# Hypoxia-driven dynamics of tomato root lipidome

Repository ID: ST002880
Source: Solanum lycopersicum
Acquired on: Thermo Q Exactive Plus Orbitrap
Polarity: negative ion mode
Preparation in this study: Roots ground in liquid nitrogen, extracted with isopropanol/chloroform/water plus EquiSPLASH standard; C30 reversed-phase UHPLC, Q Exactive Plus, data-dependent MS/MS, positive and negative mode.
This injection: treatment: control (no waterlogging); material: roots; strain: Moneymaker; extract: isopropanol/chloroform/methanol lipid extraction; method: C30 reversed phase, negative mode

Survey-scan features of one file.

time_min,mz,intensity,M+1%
27.62,112.9799,2.2e5,-
27.69,170.9432,5.6e4,-
27.71,983.7920,1.5e5,62
27.79,112.9449,2.0e5,-
27.81,112.9803,2.2e5,-
27.85,113.0237,2.0e5,-
27.87,739.6973,2.9e5,49
27.87,113.0226,2.4e5,-
27.91,302.9537,6.3e4,-
27.94,112.9463,1.7e5,-
27.95,112.9804,2.3e5,-
28.00,997.8072,1.2e5,63
28.03,971.7916,6.2e4,-
28.08,112.9460,1.8e5,-
28.08,985.8076,1.0e5,58
28.10,113.0231,2.2e5,-
28.12,753.7129,3.1e5,48
28.19,112.9450,1.8e5,-
28.19,317.0057,1.8e5,15
28.19,186.8871,6.7e4,-
28.21,213.9100,3.0e5,-
28.21,224.8797,1.9e5,-
28.21,264.9343,9.7e4,-
28.21,214.9086,8.5e4,-
28.24,180.9721,4.4e5,4
28.24,219.8781,3.2e5,-
28.24,221.8782,1.9e5,-
28.24,218.8773,1.8e5,-
28.24,293.0490,1.5e5,-
28.24,144.0266,1.2e5,-
28.24,188.8870,1.0e5,-
28.24,187.8879,8.9e4,-
28.24,184.8889,8.8e4,-
28.24,250.9645,7.0e4,-
28.24,189.8881,6.4e4,-
28.24,192.8895,6.2e4,-
28.29,113.0226,2.5e5,-
28.29,112.9803,2.2e5,-
28.32,100.9245,1.2e5,-
28.35,112.9804,2.1e5,-
28.35,767.7281,8.6e4,-
28.47,210.9157,1.7e5,-
28.56,112.9457,2.0e5,-
28.59,781.7440,5.8e4,-
28.62,113.0243,8.1e4,-
28.67,154.9725,2.7e5,-
28.67,112.9803,2.4e5,-
28.67,195.0242,2.1e5,-
28.67,170.8322,1.7e5,-
28.67,285.0315,1.0e5,-
28.67,172.8291,8.7e4,-
28.67,296.8929,6.2e4,-
28.67,316.9474,5.4e4,-
28.75,348.8856,1.3e5,-
28.75,248.8492,1.1e5,-
28.75,397.8886,1.1e5,-
28.80,112.9464,1.3e5,-
28.80,168.8352,1.1e5,-
28.80,795.7594,1.1e5,-
28.80,281.8980,6.6e4,-
28.83,241.8562,3.7e5,-
28.83,146.9647,2.8e5,-
28.83,163.8392,2.4e5,-
28.83,165.8363,2.3e5,-
28.83,243.8533,2.2e5,-
28.83,234.9235,2.2e5,-
28.83,190.8585,1.8e5,-
28.83,243.9528,1.6e5,-
28.83,170.9432,1.3e5,-
28.83,192.8557,1.2e5,-
28.83,236.9206,8.5e4,-
28.83,129.9744,8.1e4,-
28.83,175.9803,7.1e4,-
28.83,167.8332,5.7e4,-
28.83,103.9750,5.4e4,-
28.93,321.8696,1.0e5,-
28.98,319.8725,3.2e5,-
29.01,112.9803,2.2e5,-
29.06,113.0235,2.2e5,-
29.06,455.8474,9.8e4,-
29.06,396.8908,6.9e4,-
29.09,112.9460,1.9e5,-
29.13,113.0226,2.3e5,-
29.13,246.8522,1.0e5,-
29.16,268.8755,1.1e5,-
29.16,520.9097,8.2e4,-
29.21,250.8470,6.4e4,-
29.24,112.9449,2.0e5,-
29.27,330.8569,1.0e5,-
29.27,101.9322,9.9e4,-
29.29,336.8555,1.7e5,17
29.32,112.9803,2.2e5,-
29.32,270.8701,5.7e4,-
29.34,137.0232,9.7e4,-
29.34,332.8548,6.8e4,-
29.37,112.9465,1.2e5,-
29.46,335.8559,8.1e4,-
29.50,851.8217,6.2e4,-
29.53,333.8558,1.1e5,-
29.55,113.0227,2.3e5,-
29.62,112.9803,2.0e5,-
29.62,258.8756,8.2e4,-
29.72,255.8760,5.5e4,-
29.74,113.0229,2.1e5,-
29.81,136.8903,2.5e5,-
29.81,433.3686,1.3e5,-
29.83,334.8546,1.4e5,-
29.83,135.8935,9.1e4,-
29.83,338.8575,6.9e4,-
29.85,150.8884,8.7e4,-
29.93,112.9802,2.0e5,-
29.98,137.0344,7.5e4,-
30.01,116.9194,2.6e5,-
30.01,112.9454,1.9e5,-
30.01,178.8581,1.3e5,-
30.03,112.9802,2.2e5,-
30.03,211.8456,9.9e4,-
30.03,122.0233,7.1e4,-
30.19,112.9463,1.2e5,-
30.21,113.0228,2.1e5,-
30.26,180.8586,2.0e5,-
30.26,174.8600,1.3e5,-
30.26,179.8593,8.0e4,-
30.29,176.8581,1.0e5,-
30.31,213.8465,1.3e5,-
30.36,214.8509,4.1e5,-
30.36,211.8501,3.5e5,-
30.36,112.9449,1.9e5,-
30.36,299.9190,1.7e5,-
30.36,182.8606,8.9e4,-
30.36,196.8538,6.6e4,-
30.38,121.0281,1.7e5,-
30.40,182.8559,7.0e4,-
30.41,162.8380,5.5e4,-
30.41,228.9822,5.5e4,-
30.42,112.9802,2.3e5,-
30.42,177.8591,1.5e5,-
30.42,179.8395,1.5e5,-
30.42,216.8479,1.4e5,-
30.44,181.8366,1.3e5,-
30.46,119.9456,7.1e4,-
30.48,214.8458,2.9e5,-
30.48,243.7550,6.5e4,-
30.52,116.9194,2.4e5,-
30.52,367.9064,5.8e4,-
30.54,165.0183,7.5e4,-
30.54,139.0058,6.3e4,-
30.56,201.8013,1.9e5,-
30.56,112.9450,1.8e5,-
30.63,112.9803,2.2e5,-
30.63,198.8077,7.2e4,-
30.69,112.9458,1.8e5,-
30.72,193.8148,9.6e4,-
30.74,134.8936,4.3e5,-
30.76,100.9321,4.7e5,-
30.76,103.0386,1.7e5,-
30.76,241.7577,8.6e4,-
30.76,239.7600,5.8e4,-
30.80,113.0239,1.4e5,-
30.84,113.0224,2.1e5,-
30.84,277.8211,8.8e4,-
30.86,127.0387,6.4e4,-
30.88,212.8453,1.1e5,-
30.93,112.9449,2.1e5,-
30.98,112.9802,2.5e5,-
31.00,150.8884,5.7e4,-
31.04,112.9456,2.1e5,-
31.04,112.9800,2.1e5,-
31.04,321.8140,1.4e5,-
31.04,232.9862,1.4e5,-
31.10,113.0225,2.2e5,-
31.12,292.8677,2.4e5,-
31.12,150.8883,5.8e4,-
31.15,112.9808,2.0e5,-
31.17,112.9448,1.9e5,-
31.19,273.8272,2.7e5,-
31.19,160.8408,6.0e4,-
31.21,275.8241,2.5e5,-
31.24,112.9802,2.4e5,-
31.25,112.9461,1.9e5,-
31.25,212.8453,9.2e4,-
31.27,113.0229,2.3e5,-
31.33,289.8662,2.4e5,-
31.43,112.9804,2.2e5,-
31.47,112.9801,2.5e5,-
31.47,179.8594,6.3e4,-
31.52,112.9808,2.6e5,-
31.52,113.0217,9.1e4,-
31.54,113.0231,2.6e5,-
31.64,138.0184,1.8e5,-
31.65,288.8648,3.9e5,-
31.65,112.9459,2.2e5,-
31.67,287.8660,3.8e5,-
31.67,286.8653,2.3e5,-
31.67,101.9323,8.6e4,-
31.68,319.8170,1.5e5,-
31.71,256.8748,6.8e4,-
31.79,112.9448,2.1e5,-
31.84,212.8453,7.0e4,-
31.91,112.9806,2.6e5,-
